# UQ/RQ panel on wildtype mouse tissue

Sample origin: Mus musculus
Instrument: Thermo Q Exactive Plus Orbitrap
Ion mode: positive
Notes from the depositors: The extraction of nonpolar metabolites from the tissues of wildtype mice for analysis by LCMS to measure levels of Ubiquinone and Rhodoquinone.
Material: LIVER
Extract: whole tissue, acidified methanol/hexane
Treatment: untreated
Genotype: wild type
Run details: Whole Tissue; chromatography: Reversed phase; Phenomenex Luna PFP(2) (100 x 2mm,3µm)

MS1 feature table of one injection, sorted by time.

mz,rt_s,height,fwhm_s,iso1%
821.594,96,2.6e4,1,-
817.553,96,1.8e4,3,-
802.540,96,2.7e4,7,-
731.534,96,2.6e4,3,-
857.557,96,1.8e4,2,-
759.281,96,1.6e4,4,-
703.568,96,1.8e4,13,-
826.560,97,3.4e4,1,-
821.583,97,3.0e4,2,-
738.516,97,1.6e4,15,-
907.600,97,1.9e4,10,-
846.544,97,1.8e4,2,-
864.518,97,1.8e4,1,-
883.525,97,1.8e4,4,-
848.547,97,2.8e4,6,-
798.585,97,2.6e4,1,-
890.594,97,2.5e4,8,-
788.033,97,1.9e4,3,-
856.580,97,4.0e4,10,-
848.537,97,2.8e4,5,-
798.597,97,2.7e4,2,-
882.518,97,1.9e4,1,-
846.568,97,1.6e4,2,-
769.267,98,2.3e4,3,-
789.623,98,4.0e4,16,-
869.503,98,2.0e4,5,-
877.554,98,1.9e4,3,-
784.048,98,1.6e4,2,-
902.583,98,2.4e4,3,-
874.540,98,3.2e4,6,-
839.540,98,2.0e4,4,-
753.559,99,1.7e4,3,-
869.518,99,1.7e4,1,-
731.549,99,1.8e4,2,-
846.560,100,2.1e4,2,-
942.512,100,1.7e4,3,-
821.591,100,2.5e4,3,-
780.039,100,2.1e4,2,-
900.544,100,1.9e4,20,-
825.480,100,1.6e4,5,-
